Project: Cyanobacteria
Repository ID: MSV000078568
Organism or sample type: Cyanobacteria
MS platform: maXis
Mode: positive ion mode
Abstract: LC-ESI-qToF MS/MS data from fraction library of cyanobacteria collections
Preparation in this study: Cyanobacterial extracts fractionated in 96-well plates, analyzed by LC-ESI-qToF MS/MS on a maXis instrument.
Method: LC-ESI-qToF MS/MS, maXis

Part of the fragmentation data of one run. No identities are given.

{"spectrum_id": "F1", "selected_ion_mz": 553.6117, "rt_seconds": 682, "peaks": [[158.9633, 63], [226.9729, 40], [235.0504, 35], [254.2878, 35], [270.2785, 36], [270.3177, 36], [362.1495, 40], [441.2124, 167], [442.2155, 38], [497.0995, 42], [497.2780, 1000], [498.2812, 290], [498.3405, 39], [499.2850, 71], [550.5829, 51], [550.6228, 119], [551.3536, 79], [551.6287, 63]]}

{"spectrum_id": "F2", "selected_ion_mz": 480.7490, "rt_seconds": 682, "peaks": [[123.0804, 222], [185.1322, 212], [197.0573, 187], [228.2291, 586], [256.2609, 1000], [256.2934, 394], [257.2639, 231], [270.3145, 192], [271.3165, 197], [284.2928, 212], [285.3035, 207], [312.3387, 246], [328.3563, 212], [343.2281, 207], [411.1007, 222], [464.3538, 241], [478.4152, 212], [479.0769, 202]]}

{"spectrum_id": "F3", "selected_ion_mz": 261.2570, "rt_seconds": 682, "peaks": [[96.9885, 1000], [133.9273, 822], [180.9810, 839], [190.9630, 643], [205.2151, 643], [235.1541, 982], [259.1042, 785], [259.2791, 822]]}

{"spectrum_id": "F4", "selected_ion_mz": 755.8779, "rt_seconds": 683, "peaks": [[226.2271, 75], [226.9472, 140], [249.1134, 86], [289.2392, 82], [336.9498, 87], [373.2637, 75], [446.8185, 77], [513.3834, 77], [695.3555, 121], [705.4703, 131], [710.3824, 96], [711.3823, 1000], [712.3774, 442], [713.3815, 121], [752.4767, 77], [752.5162, 128], [753.5167, 129], [753.5609, 107]]}

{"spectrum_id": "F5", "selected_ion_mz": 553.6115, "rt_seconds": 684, "peaks": [[158.9557, 44], [226.9472, 66], [268.9584, 44], [269.3044, 49], [417.2719, 39], [441.2144, 38], [442.2211, 73], [464.5465, 40], [492.5464, 42], [497.2765, 1000], [498.2783, 341], [498.3866, 42], [499.2939, 45], [538.3101, 48], [549.0296, 43], [550.6215, 136], [551.3505, 51], [551.6294, 40]]}

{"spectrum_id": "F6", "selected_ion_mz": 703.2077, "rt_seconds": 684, "peaks": [[158.9635, 373], [226.9488, 1000], [227.9571, 77], [294.9371, 119], [345.1571, 100], [362.9248, 253], [430.9112, 978], [432.9188, 86], [494.5681, 110], [498.9025, 213], [566.8870, 112], [600.5905, 101], [669.9901, 81], [670.9630, 84], [699.6317, 93], [700.4852, 100], [700.5850, 143], [701.5929, 148]]}

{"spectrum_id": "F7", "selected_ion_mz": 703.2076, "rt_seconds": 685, "peaks": [[158.9605, 353], [226.9502, 915], [227.9485, 165], [362.9214, 402], [412.9133, 104], [430.9105, 1000], [498.8998, 113], [566.8871, 131], [567.8854, 120], [639.4784, 98], [663.4485, 140], [669.4625, 125], [669.9653, 247], [670.4843, 102], [699.4868, 133], [700.4818, 102], [700.5817, 100], [701.3851, 193]]}

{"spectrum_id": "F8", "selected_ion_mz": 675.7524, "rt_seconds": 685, "peaks": [[91.0221, 585], [199.0226, 610], [226.9430, 714], [263.1292, 1000], [289.1032, 636], [321.2910, 571], [400.2872, 571], [401.9370, 585], [460.2841, 559], [469.9218, 766], [491.2112, 702], [640.4300, 559], [641.4423, 675], [660.5839, 663], [668.5887, 571], [673.1394, 844], [673.1755, 688], [673.5285, 571]]}

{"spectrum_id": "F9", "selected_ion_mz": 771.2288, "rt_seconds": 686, "peaks": [[97.0765, 86], [143.0819, 77], [158.9625, 213], [226.9483, 1000], [227.9517, 123], [261.1802, 80], [362.9268, 348], [430.9110, 333], [431.9106, 116], [498.8983, 345], [566.8828, 204], [634.8810, 205], [685.4913, 89], [686.4983, 143], [704.5219, 103], [722.5331, 144], [725.5511, 129], [769.5189, 599]]}

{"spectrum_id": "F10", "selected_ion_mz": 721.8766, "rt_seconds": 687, "peaks": [[157.0996, 190], [226.9511, 345], [227.1734, 142], [233.1576, 137], [242.9165, 148], [257.2198, 133], [515.3486, 181], [525.3491, 150], [596.4570, 153], [669.4969, 197], [685.4390, 1000], [685.5026, 624], [686.5086, 248], [687.4999, 175], [703.5109, 423], [704.5156, 454], [705.5186, 133], [719.8065, 155]]}

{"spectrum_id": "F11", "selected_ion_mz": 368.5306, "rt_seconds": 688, "peaks": [[241.1608, 650], [252.9445, 650], [269.1620, 783], [301.2973, 1000], [307.2004, 617]]}

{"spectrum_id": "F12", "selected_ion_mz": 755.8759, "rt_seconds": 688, "peaks": [[125.1275, 99], [159.0054, 215], [227.0095, 250], [228.0132, 103], [322.3745, 110], [337.0333, 114], [351.3276, 105], [363.0168, 110], [456.9519, 97], [669.7051, 101], [685.6139, 150], [710.5670, 122], [711.5588, 1000], [712.5623, 314], [713.5591, 172], [720.6459, 122], [752.5241, 128], [752.6725, 207]]}

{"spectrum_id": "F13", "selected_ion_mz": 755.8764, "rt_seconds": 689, "peaks": [[227.0675, 511], [363.1200, 212], [431.1447, 299], [432.1331, 144], [439.0618, 150], [617.6957, 170], [625.1640, 206], [695.7121, 155], [705.8210, 240], [710.7521, 209], [711.7485, 1000], [712.7521, 834], [713.7686, 150], [740.0189, 175], [751.4324, 161], [752.8748, 189], [752.9810, 220], [753.9201, 263]]}

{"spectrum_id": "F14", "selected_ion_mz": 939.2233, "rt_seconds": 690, "peaks": [[139.1016, 102], [227.0657, 1000], [256.1143, 106], [325.2200, 106], [363.1132, 134], [380.1141, 121], [431.1323, 213], [455.5449, 109], [470.1715, 140], [583.1646, 104], [607.5859, 145], [656.6403, 98], [665.5463, 140], [695.1332, 109], [703.2314, 183], [740.2354, 100], [893.2081, 100], [936.0097, 119]]}

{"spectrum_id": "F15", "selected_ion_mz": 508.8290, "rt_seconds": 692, "peaks": [[188.8952, 337], [226.9476, 479], [256.2613, 368], [256.2975, 411], [363.7715, 337], [371.1614, 417], [414.2612, 485], [439.1473, 877], [440.1451, 460], [441.2959, 387], [447.8928, 381], [469.3312, 350], [470.3323, 565], [505.3381, 509], [506.5677, 1000], [507.1247, 356], [507.1621, 337], [507.3153, 442]]}

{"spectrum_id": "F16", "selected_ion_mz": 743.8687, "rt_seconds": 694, "peaks": [[133.0056, 89], [159.0035, 124], [201.0016, 188], [227.0064, 397], [270.0640, 92], [320.9420, 89], [381.3936, 109], [409.4095, 89], [431.0270, 120], [470.0492, 114], [473.0179, 90], [490.5460, 103], [494.6840, 92], [631.5416, 98], [678.8209, 87], [688.1439, 85], [740.6729, 365], [741.6817, 1000]]}

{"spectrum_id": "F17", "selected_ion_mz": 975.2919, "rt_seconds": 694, "peaks": [[218.1137, 110], [227.0092, 1000], [228.0090, 216], [229.1356, 110], [261.1422, 110], [294.0724, 110], [295.0174, 136], [363.0161, 505], [405.0154, 114], [431.0228, 430], [494.6987, 304], [495.6968, 138], [499.0315, 184], [522.7481, 143], [703.0475, 361], [704.0482, 132], [771.0406, 138], [839.0641, 121]]}

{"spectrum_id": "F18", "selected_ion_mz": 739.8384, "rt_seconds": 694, "peaks": [[157.1356, 570], [161.1346, 473], [184.1958, 527], [227.0060, 1000], [293.0427, 452], [297.0763, 667], [363.0271, 721], [431.0319, 602], [442.9341, 548], [448.0163, 559], [541.9166, 462], [630.5258, 538], [657.4182, 484], [686.9750, 473], [703.6248, 516], [707.5682, 462], [721.6764, 785], [724.6738, 731]]}

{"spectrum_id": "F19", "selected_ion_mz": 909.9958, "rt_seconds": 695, "peaks": [[159.0444, 378], [227.0675, 1000], [363.1152, 460], [431.1339, 465], [499.1530, 328], [537.5021, 572], [538.5102, 448], [555.5246, 400], [556.5285, 236], [567.1782, 284], [581.5116, 363], [587.5669, 301], [613.5575, 244], [631.5797, 709], [632.5833, 239], [635.2034, 358], [771.2520, 256], [908.3023, 251]]}

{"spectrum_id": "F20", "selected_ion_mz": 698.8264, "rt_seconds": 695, "peaks": [[69.0373, 125], [159.0454, 265], [168.8069, 109], [201.0518, 95], [219.2121, 97], [227.0675, 1000], [228.0694, 105], [363.1141, 500], [398.4747, 95], [431.1358, 739], [432.1367, 130], [447.1301, 99], [463.4712, 93], [499.0720, 105], [499.1592, 300], [567.1841, 461], [621.7268, 105], [635.2048, 233]]}

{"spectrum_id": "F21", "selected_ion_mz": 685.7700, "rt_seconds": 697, "peaks": [[159.0009, 680], [174.2016, 408], [186.1698, 488], [205.0658, 424], [227.0085, 936], [245.1763, 344], [298.3637, 344], [304.3019, 368], [326.2917, 512], [417.1321, 368], [431.3506, 392], [446.9930, 328], [466.6552, 320], [551.2258, 360], [558.5667, 352], [607.4127, 408], [621.5952, 376], [683.6052, 1000]]}

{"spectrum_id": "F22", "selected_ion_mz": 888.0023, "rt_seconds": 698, "peaks": [[227.0067, 578], [232.9592, 133], [363.0161, 206], [531.3767, 400], [548.3766, 135], [550.4078, 178], [551.4182, 158], [559.3796, 248], [560.3732, 282], [567.0298, 146], [584.0292, 135], [591.4131, 1000], [592.4128, 917], [608.4220, 197], [609.4290, 471], [610.4268, 129], [611.4345, 126], [771.0569, 135]]}

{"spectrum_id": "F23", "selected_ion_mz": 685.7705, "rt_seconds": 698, "peaks": [[105.0961, 307], [158.9997, 445], [162.1442, 285], [227.0130, 700], [295.0905, 321], [321.2505, 358], [369.4528, 285], [396.2616, 292], [431.0537, 285], [442.9219, 292], [457.9316, 372], [465.3113, 358], [554.5957, 299], [587.6160, 292], [619.6063, 343], [644.5223, 343], [670.7159, 416], [683.6080, 1000]]}

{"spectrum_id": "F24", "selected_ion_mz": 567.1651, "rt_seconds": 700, "peaks": [[122.1615, 50], [159.0436, 245], [160.0533, 52], [227.0682, 865], [295.0932, 294], [353.0934, 53], [363.1147, 1000], [364.1153, 130], [431.1353, 549], [432.1421, 69], [433.1404, 68], [499.1614, 58], [523.8430, 62], [533.6027, 51], [563.6593, 50], [564.5338, 67], [564.7939, 55], [564.8916, 55]]}

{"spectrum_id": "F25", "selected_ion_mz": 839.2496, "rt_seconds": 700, "peaks": [[159.0412, 226], [227.0682, 1000], [228.0721, 117], [257.9655, 72], [337.1015, 73], [363.1133, 259], [431.1355, 246], [437.2128, 75], [499.1705, 196], [500.1634, 70], [567.1810, 335], [571.7684, 86], [635.2042, 154], [636.2180, 115], [687.3168, 78], [703.2179, 296], [771.2527, 111], [773.2383, 86]]}

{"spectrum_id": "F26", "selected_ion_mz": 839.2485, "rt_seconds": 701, "peaks": [[159.0430, 104], [201.0575, 70], [227.0673, 1000], [228.0708, 92], [297.0950, 77], [363.1175, 186], [431.1346, 328], [455.5189, 77], [486.6650, 78], [499.1612, 73], [567.1798, 454], [635.2072, 195], [667.7894, 73], [703.2295, 310], [771.2654, 123], [771.3391, 91], [782.1444, 71], [839.2603, 73]]}

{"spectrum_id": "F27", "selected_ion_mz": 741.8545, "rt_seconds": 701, "peaks": [[130.0520, 291], [163.1736, 291], [227.0642, 1000], [265.0648, 285], [312.0825, 297], [321.3513, 321], [371.3477, 273], [407.1709, 345], [417.5088, 273], [431.1399, 388], [441.1866, 303], [456.5560, 273], [567.1835, 297], [631.7363, 279], [677.1207, 297], [700.3424, 297], [738.3027, 273], [740.0102, 291]]}

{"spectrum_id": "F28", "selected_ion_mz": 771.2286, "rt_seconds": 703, "peaks": [[159.0445, 334], [227.0676, 1000], [236.2294, 85], [252.2460, 74], [258.2492, 82], [363.1118, 309], [369.0738, 72], [431.1382, 331], [499.1580, 440], [500.1649, 88], [501.1698, 78], [567.1790, 349], [568.1832, 97], [635.2065, 174], [701.7755, 78], [704.2188, 72], [767.9016, 109], [768.9088, 91]]}

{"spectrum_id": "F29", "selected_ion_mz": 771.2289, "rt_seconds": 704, "peaks": [[159.0445, 316], [227.0677, 1000], [228.0673, 97], [363.1167, 260], [363.1610, 66], [431.1352, 313], [441.9994, 66], [499.1599, 516], [561.3890, 61], [567.1782, 248], [605.7293, 55], [615.7830, 58], [635.2085, 161], [650.7390, 58], [693.2050, 57], [703.2272, 93], [767.9036, 73], [768.4313, 73]]}

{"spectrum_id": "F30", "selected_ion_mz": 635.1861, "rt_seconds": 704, "peaks": [[159.0451, 760], [227.0684, 1000], [295.0933, 106], [330.9129, 90], [337.4034, 92], [341.3927, 90], [352.0695, 106], [363.0624, 92], [363.1172, 996], [364.1120, 215], [431.1367, 581], [431.1912, 104], [439.3672, 92], [481.4986, 113], [499.1581, 157], [500.1547, 102], [567.1943, 186], [600.6798, 92]]}

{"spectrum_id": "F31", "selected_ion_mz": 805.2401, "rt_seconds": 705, "peaks": [[146.1900, 150], [159.0438, 137], [220.7834, 106], [227.0654, 1000], [228.0772, 110], [285.2877, 106], [295.0940, 102], [297.2229, 94], [363.1171, 372], [431.1438, 289], [499.1576, 143], [567.1819, 191], [628.7809, 106], [635.2023, 218], [657.2947, 100], [667.1667, 100], [734.9236, 100], [802.9339, 146]]}

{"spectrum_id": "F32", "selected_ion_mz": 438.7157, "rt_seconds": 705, "peaks": [[108.0226, 483], [208.1782, 494], [227.0873, 483], [262.7345, 494], [283.8104, 604], [285.2238, 472], [301.2890, 472], [301.3201, 538], [322.0270, 461], [323.0385, 450], [334.9620, 648], [342.0402, 483], [371.3568, 1000], [372.3528, 450], [374.3167, 450], [386.4154, 659], [419.4319, 681], [436.5013, 472]]}

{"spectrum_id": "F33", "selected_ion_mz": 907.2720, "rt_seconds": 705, "peaks": [[227.0691, 1000], [295.0892, 114], [363.1105, 394], [431.1388, 186], [499.1545, 153], [537.5046, 156], [538.4952, 232], [555.5232, 160], [565.5295, 140], [582.5265, 155], [613.5655, 133], [626.5905, 136], [631.5813, 182], [635.2028, 324], [703.2325, 319], [771.2606, 168], [773.2441, 114], [839.2760, 221]]}

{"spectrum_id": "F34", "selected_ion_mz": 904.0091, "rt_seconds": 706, "peaks": [[149.0602, 101], [227.0689, 1000], [307.3371, 103], [363.1143, 566], [431.1418, 183], [466.4781, 101], [567.1774, 276], [569.5388, 177], [606.5574, 118], [625.5847, 112], [626.6167, 149], [631.5909, 124], [635.2072, 444], [642.1666, 103], [703.2315, 225], [771.2488, 141], [811.1832, 118], [839.2753, 143]]}

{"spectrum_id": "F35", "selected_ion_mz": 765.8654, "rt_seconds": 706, "peaks": [[159.0517, 179], [227.0675, 1000], [260.0540, 84], [342.0218, 96], [363.1138, 205], [423.1206, 96], [431.1304, 193], [432.1505, 102], [439.7344, 112], [499.1562, 301], [567.1847, 287], [627.1898, 88], [635.2052, 307], [680.7531, 106], [698.8518, 94], [699.8623, 92], [719.8220, 100], [721.2347, 112]]}

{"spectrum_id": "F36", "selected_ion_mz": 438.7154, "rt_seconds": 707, "peaks": [[165.0888, 214], [168.1227, 169], [201.1962, 226], [227.0671, 160], [228.1240, 177], [271.1528, 152], [273.1063, 160], [301.3232, 181], [321.0237, 152], [322.0264, 156], [326.7907, 230], [363.1112, 181], [370.3912, 152], [371.3576, 1000], [372.3526, 313], [384.3636, 177], [406.4273, 181], [436.3929, 177]]}

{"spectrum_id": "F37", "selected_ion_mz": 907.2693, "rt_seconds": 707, "peaks": [[159.0443, 184], [227.0670, 1000], [295.0934, 138], [363.1151, 136], [364.1167, 111], [365.1203, 82], [431.1381, 249], [492.7174, 79], [499.1619, 138], [537.5144, 89], [567.1855, 152], [607.5767, 83], [626.6044, 98], [631.5801, 293], [632.5884, 91], [635.2053, 266], [703.2371, 201], [771.2534, 132]]}

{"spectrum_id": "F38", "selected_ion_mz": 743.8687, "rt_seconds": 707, "peaks": [[156.0409, 178], [173.2109, 187], [201.0525, 457], [214.2666, 220], [265.0588, 199], [266.0990, 183], [305.1494, 212], [311.0639, 183], [363.1082, 270], [447.1053, 178], [487.5708, 228], [499.1619, 328], [632.7139, 241], [679.2416, 178], [723.8583, 224], [736.6232, 212], [740.8646, 295], [741.8765, 1000]]}

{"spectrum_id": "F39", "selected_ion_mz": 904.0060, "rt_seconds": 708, "peaks": [[227.0681, 1000], [228.0699, 164], [295.0905, 241], [363.1127, 250], [431.1352, 385], [537.5151, 164], [567.1823, 141], [585.7585, 112], [587.5729, 112], [606.5598, 104], [625.5847, 102], [635.2015, 155], [636.2065, 100], [703.2322, 188], [705.8639, 96], [771.2527, 215], [902.1443, 125], [902.1942, 137]]}

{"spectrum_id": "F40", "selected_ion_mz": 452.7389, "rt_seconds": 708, "peaks": [[133.0562, 944], [159.0509, 817], [179.0745, 690], [189.1905, 817], [191.0868, 535], [201.0547, 1000], [227.0713, 535], [231.1275, 845], [251.2546, 578], [259.1546, 634], [261.1714, 705], [305.8482, 535], [321.0268, 549], [332.0244, 592], [413.4822, 620], [418.2942, 803], [434.3201, 845], [450.4617, 662]]}

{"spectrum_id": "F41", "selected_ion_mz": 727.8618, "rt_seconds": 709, "peaks": [[159.0760, 72], [227.0681, 209], [321.0421, 89], [363.1131, 93], [421.0968, 77], [431.1356, 69], [565.6301, 94], [593.1266, 69], [685.7887, 1000], [685.9058, 73], [686.7894, 502], [687.7963, 128], [697.1807, 80], [698.8467, 134], [699.3818, 91], [724.8572, 158], [725.0809, 72], [725.8776, 69]]}

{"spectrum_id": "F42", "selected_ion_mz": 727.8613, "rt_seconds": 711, "peaks": [[134.0267, 78], [159.0433, 71], [227.0656, 160], [251.0117, 81], [321.0482, 76], [423.1153, 71], [432.1327, 81], [452.7240, 75], [475.1254, 76], [593.1296, 110], [685.7897, 1000], [686.7990, 505], [687.7980, 262], [689.8120, 78], [698.8432, 109], [699.8303, 75], [724.8508, 113], [725.7830, 107]]}

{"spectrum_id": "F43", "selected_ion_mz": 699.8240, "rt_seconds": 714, "peaks": [[159.0467, 96], [162.1964, 34], [227.0666, 441], [295.0899, 95], [296.1047, 33], [363.1138, 298], [431.1365, 1000], [432.1377, 94], [461.5201, 36], [499.1595, 245], [561.6316, 70], [567.1873, 177], [568.1829, 37], [635.2068, 64], [665.8046, 37], [696.8240, 45], [697.0239, 42], [698.1434, 34]]}

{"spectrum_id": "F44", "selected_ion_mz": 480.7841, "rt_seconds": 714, "peaks": [[195.7844, 554], [201.0549, 646], [207.2398, 631], [245.1936, 662], [321.6907, 677], [343.0361, 754], [344.3108, 692], [349.3777, 723], [371.3513, 492], [411.3277, 615], [412.7810, 754], [413.4323, 600], [416.3511, 569], [444.3407, 585], [478.7466, 1000]]}

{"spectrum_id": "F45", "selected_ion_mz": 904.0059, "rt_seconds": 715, "peaks": [[159.0449, 141], [227.0673, 1000], [363.1190, 363], [431.1375, 266], [494.8090, 108], [499.2728, 106], [522.8752, 106], [537.5069, 151], [538.5376, 259], [565.5381, 201], [566.5404, 115], [625.5770, 203], [626.6080, 145], [631.5910, 141], [635.2070, 186], [703.2311, 177], [771.2484, 169], [902.1030, 155]]}

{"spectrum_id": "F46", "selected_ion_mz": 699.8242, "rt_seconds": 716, "peaks": [[159.0440, 663], [219.0386, 93], [227.0676, 1000], [295.0906, 124], [321.3278, 92], [363.1105, 199], [431.1372, 932], [432.1407, 127], [461.5201, 85], [499.1642, 445], [500.1583, 76], [507.3904, 73], [562.6401, 173], [567.1863, 277], [681.4114, 85], [697.0049, 80], [697.7918, 92], [698.2064, 88]]}

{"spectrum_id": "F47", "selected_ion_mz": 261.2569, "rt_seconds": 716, "peaks": [[64.0555, 500], [136.9085, 428], [189.0811, 1000], [219.2095, 440], [220.2243, 524], [259.1553, 869], [259.2125, 548]]}

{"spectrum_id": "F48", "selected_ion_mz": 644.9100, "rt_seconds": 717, "peaks": [[159.0409, 632], [201.0532, 292], [227.0660, 1000], [363.1166, 326], [371.3506, 361], [373.3650, 271], [385.3781, 313], [466.7635, 271], [507.3916, 306], [567.1814, 292], [581.7757, 285], [608.8810, 306], [615.1983, 347], [630.9366, 417], [641.2684, 556], [642.7512, 514], [642.8685, 326], [642.9302, 528]]}

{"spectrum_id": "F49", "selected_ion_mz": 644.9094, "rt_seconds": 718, "peaks": [[159.0475, 492], [168.1379, 443], [227.0661, 648], [380.1100, 418], [442.3706, 377], [479.3822, 451], [515.1575, 402], [516.1658, 426], [557.0620, 443], [614.6978, 484], [640.7703, 443], [642.2707, 451], [642.6761, 443], [642.7401, 599], [642.7820, 525], [642.9030, 426], [642.9510, 1000], [643.0175, 418]]}

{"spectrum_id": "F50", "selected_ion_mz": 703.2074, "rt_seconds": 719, "peaks": [[107.1037, 70], [159.0445, 385], [227.0674, 1000], [244.0603, 108], [295.0847, 84], [363.1122, 280], [364.1142, 112], [431.1353, 602], [494.8154, 114], [495.8096, 68], [499.1605, 264], [546.3753, 66], [559.1685, 70], [567.1848, 145], [635.1968, 74], [699.8442, 72], [700.3704, 109], [700.8547, 74]]}

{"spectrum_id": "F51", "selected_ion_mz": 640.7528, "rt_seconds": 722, "peaks": [[159.0457, 647], [217.0398, 553], [227.0714, 1000], [266.1069, 529], [301.0116, 529], [371.3477, 776], [377.4370, 682], [442.1024, 565], [459.2389, 659], [569.5963, 682], [571.3431, 565], [593.8242, 600], [606.6973, 741], [632.6673, 670], [637.7437, 824], [638.2916, 553], [639.0059, 776], [639.2172, 541]]}

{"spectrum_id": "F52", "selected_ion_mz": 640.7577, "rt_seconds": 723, "peaks": [[135.1232, 487], [145.0627, 429], [159.0481, 454], [201.0459, 403], [227.0637, 933], [243.0473, 362], [326.3077, 378], [363.1025, 429], [371.3557, 362], [379.4073, 395], [431.1314, 403], [439.3694, 555], [483.7971, 362], [520.9051, 420], [577.1661, 370], [638.9305, 471], [638.9990, 429], [640.7631, 1000]]}

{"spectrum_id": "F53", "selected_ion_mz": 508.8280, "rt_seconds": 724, "peaks": [[159.0467, 472], [175.1438, 438], [227.0704, 966], [261.2388, 651], [299.0913, 449], [353.0735, 494], [370.0724, 449], [375.0858, 483], [429.5096, 449], [431.2144, 449], [438.4774, 449], [439.3856, 562], [448.1406, 449], [450.0259, 438], [460.5193, 427], [494.7727, 427], [506.7039, 472], [506.8166, 1000]]}

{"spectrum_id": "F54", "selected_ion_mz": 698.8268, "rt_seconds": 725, "peaks": [[159.0454, 171], [227.0684, 1000], [271.1227, 60], [327.7945, 82], [363.1120, 167], [431.0904, 67], [431.1358, 548], [431.2723, 88], [499.1698, 177], [557.7053, 68], [563.8081, 88], [567.1812, 286], [568.1758, 79], [602.8746, 64], [635.2072, 140], [666.2984, 62], [669.8016, 71], [696.8303, 64]]}

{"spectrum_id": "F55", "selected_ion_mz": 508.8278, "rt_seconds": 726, "peaks": [[91.0220, 530], [227.0676, 1000], [230.2267, 482], [305.2255, 578], [372.3583, 482], [375.9077, 434], [377.2015, 470], [406.1677, 434], [411.6573, 506], [425.6780, 446], [438.2654, 422], [438.4153, 470], [439.3754, 458], [463.4373, 542], [505.7640, 554], [506.3147, 506], [506.7889, 494], [506.8483, 470]]}

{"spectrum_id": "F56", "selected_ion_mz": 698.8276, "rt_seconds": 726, "peaks": [[136.1759, 82], [159.0430, 227], [227.0690, 1000], [295.0919, 141], [301.8723, 108], [355.0852, 84], [363.1143, 347], [431.1357, 735], [499.1555, 98], [563.3765, 94], [563.8075, 112], [567.1797, 323], [633.2989, 99], [635.2037, 201], [669.7963, 91], [695.0436, 92], [696.9042, 117], [697.0452, 150]]}

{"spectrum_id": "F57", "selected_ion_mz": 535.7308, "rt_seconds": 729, "peaks": [[227.0714, 750], [229.0809, 347], [231.0482, 411], [307.0541, 331], [353.0823, 307], [362.0009, 379], [431.1513, 411], [459.4575, 363], [473.0331, 315], [475.2043, 363], [532.6229, 339], [532.8225, 799], [532.9955, 363], [533.1370, 637], [533.6203, 355], [533.7310, 331], [533.7782, 1000], [534.1127, 637]]}

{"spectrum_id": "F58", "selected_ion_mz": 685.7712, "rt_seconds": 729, "peaks": [[213.2424, 295], [217.0286, 223], [219.0299, 202], [227.0663, 1000], [243.0667, 290], [319.0334, 207], [330.0983, 306], [399.2546, 202], [413.4608, 202], [429.4973, 223], [431.1327, 264], [487.1666, 238], [615.8069, 202], [644.9337, 202], [657.8807, 202], [674.5918, 300], [683.7795, 653], [683.8810, 207]]}

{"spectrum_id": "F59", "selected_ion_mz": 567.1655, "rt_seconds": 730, "peaks": [[91.0222, 177], [135.1608, 91], [158.0988, 87], [159.0450, 409], [227.0670, 976], [254.8772, 121], [295.0888, 300], [363.1133, 1000], [431.1382, 268], [431.1922, 119], [510.8288, 83], [511.8397, 95], [520.8528, 83], [521.8069, 81], [523.8298, 97], [526.4775, 85], [530.8060, 93], [544.3036, 93]]}

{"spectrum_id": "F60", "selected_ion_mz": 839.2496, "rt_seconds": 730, "peaks": [[154.1152, 70], [159.0467, 182], [227.0679, 1000], [228.0723, 121], [307.3090, 68], [363.1138, 511], [431.1362, 265], [499.1608, 250], [567.1834, 331], [568.1831, 118], [596.2536, 73], [635.2014, 74], [636.2136, 68], [703.2305, 360], [704.2365, 200], [767.9067, 68], [772.9781, 83], [811.9482, 68]]}

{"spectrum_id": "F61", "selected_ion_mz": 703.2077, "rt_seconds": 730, "peaks": [[65.9797, 64], [159.0456, 349], [206.7619, 86], [227.0671, 1000], [229.0724, 64], [298.1361, 69], [305.2331, 66], [348.2705, 72], [363.1142, 575], [431.1331, 795], [439.3753, 72], [466.7739, 75], [499.1612, 263], [500.1633, 69], [567.1895, 159], [569.2108, 76], [699.8542, 104], [701.3559, 75]]}

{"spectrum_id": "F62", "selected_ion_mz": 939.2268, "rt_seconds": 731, "peaks": [[74.0774, 111], [107.0051, 113], [159.0487, 143], [227.0680, 1000], [229.0751, 104], [243.0452, 109], [293.0819, 109], [363.1131, 356], [431.1395, 156], [567.1937, 171], [609.5408, 130], [610.5505, 115], [622.5477, 132], [635.2115, 181], [665.5535, 190], [703.2196, 239], [839.2817, 109], [868.7357, 111]]}

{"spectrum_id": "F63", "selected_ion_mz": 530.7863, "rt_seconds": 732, "peaks": [[159.0430, 128], [227.0676, 1000], [228.0880, 104], [321.3235, 83], [363.1157, 153], [399.0600, 94], [465.4541, 157], [488.0414, 85], [496.8925, 83], [500.1766, 83], [501.0717, 81], [508.9300, 83], [524.8914, 111], [527.5693, 85], [527.7133, 137], [528.1409, 81], [528.7703, 81], [528.8157, 102]]}

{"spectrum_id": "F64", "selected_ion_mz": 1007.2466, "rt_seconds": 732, "peaks": [[159.0437, 133], [161.1995, 101], [227.0695, 1000], [230.0822, 104], [237.8818, 101], [246.9735, 88], [295.0839, 154], [371.2844, 86], [431.1335, 260], [495.8375, 90], [560.6531, 113], [567.1826, 108], [635.2140, 92], [674.2614, 84], [683.6064, 84], [703.2213, 260], [767.6805, 84], [941.3133, 84]]}

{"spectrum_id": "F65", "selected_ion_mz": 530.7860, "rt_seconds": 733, "peaks": [[133.0609, 83], [159.0488, 202], [227.0688, 1000], [229.9191, 77], [244.0731, 77], [257.0901, 119], [262.0378, 96], [308.3423, 83], [331.0789, 92], [363.1147, 132], [428.7762, 111], [431.1413, 141], [433.1311, 92], [467.0869, 122], [524.6974, 85], [527.5968, 107], [527.8387, 83], [528.7741, 113]]}

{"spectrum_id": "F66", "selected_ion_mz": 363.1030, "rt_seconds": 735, "peaks": [[149.1838, 82], [154.1050, 119], [159.0442, 898], [160.0476, 84], [161.0476, 80], [214.8961, 95], [226.9798, 100], [227.0682, 1000], [360.2643, 93], [361.3321, 77], [361.4223, 177]]}

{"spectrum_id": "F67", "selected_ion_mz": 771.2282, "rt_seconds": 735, "peaks": [[159.0434, 360], [160.0482, 73], [199.9247, 106], [227.0682, 1000], [353.1711, 79], [363.1093, 589], [364.1195, 64], [431.1327, 320], [461.4813, 67], [499.1597, 361], [500.7278, 67], [567.1761, 344], [568.1865, 110], [635.2087, 202], [635.3291, 66], [703.2310, 169], [706.9933, 66], [728.8857, 64]]}

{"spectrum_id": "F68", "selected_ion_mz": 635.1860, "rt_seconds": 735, "peaks": [[93.0286, 86], [110.1425, 81], [111.1055, 81], [159.0438, 293], [160.0502, 135], [161.1436, 93], [227.0678, 1000], [228.0744, 98], [295.0874, 97], [363.1160, 786], [363.1755, 90], [365.1248, 86], [380.1683, 102], [431.1381, 835], [449.4186, 105], [499.1617, 276], [569.6133, 125], [633.2388, 91]]}

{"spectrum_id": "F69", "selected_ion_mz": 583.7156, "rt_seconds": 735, "peaks": [[108.0223, 529], [133.0539, 670], [159.0448, 1000], [175.0283, 882], [202.1597, 600], [227.0657, 976], [243.0447, 541], [295.0883, 564], [353.3357, 553], [379.1151, 553], [448.1360, 765], [544.8196, 988], [545.8266, 553], [554.1957, 529], [575.3516, 541], [580.6746, 576], [580.9471, 788], [581.9476, 553]]}

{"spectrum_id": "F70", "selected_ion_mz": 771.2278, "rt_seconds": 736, "peaks": [[159.0464, 198], [223.2415, 55], [227.0686, 1000], [228.0730, 96], [263.2581, 70], [363.1172, 212], [431.1396, 260], [432.1625, 59], [498.6642, 70], [499.1574, 393], [546.2460, 51], [567.1835, 181], [635.2045, 81], [636.2233, 71], [637.2227, 51], [703.2326, 75], [721.8434, 62], [751.9516, 54]]}

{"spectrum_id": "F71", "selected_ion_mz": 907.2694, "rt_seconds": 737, "peaks": [[159.0459, 161], [227.0668, 1000], [228.0792, 69], [431.1375, 186], [499.1562, 232], [555.5239, 88], [567.1831, 125], [631.5845, 99], [635.2076, 282], [636.2202, 98], [703.2277, 205], [704.2280, 73], [771.2517, 325], [772.2576, 86], [839.2825, 65], [904.0239, 85], [905.0366, 120], [905.1064, 68]]}

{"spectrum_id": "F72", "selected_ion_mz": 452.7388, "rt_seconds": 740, "peaks": [[159.0472, 795], [187.1353, 452], [189.1935, 452], [227.0680, 785], [251.0248, 527], [260.1676, 623], [261.1848, 452], [261.2877, 462], [292.0265, 484], [308.6781, 495], [309.2728, 462], [318.0638, 484], [319.0466, 591], [341.3666, 613], [352.9889, 602], [371.3571, 1000], [385.1836, 505], [419.9819, 473]]}

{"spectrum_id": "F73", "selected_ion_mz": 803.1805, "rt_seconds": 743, "peaks": [[91.0430, 94], [159.0444, 182], [227.0689, 1000], [243.0417, 98], [291.3600, 98], [301.9970, 102], [363.1156, 120], [431.1385, 257], [432.1497, 114], [499.1578, 312], [500.1718, 114], [538.1954, 100], [567.1868, 141], [595.5725, 120], [614.2171, 141], [635.2103, 118], [703.2427, 106], [800.9004, 147]]}

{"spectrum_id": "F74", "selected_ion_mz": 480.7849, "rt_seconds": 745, "peaks": [[108.0246, 662], [159.0513, 662], [209.1470, 779], [227.0763, 529], [353.0710, 632], [394.3983, 662], [438.0581, 779], [441.5216, 1000], [449.3311, 750], [477.7594, 794], [478.5840, 618], [478.6952, 632]]}
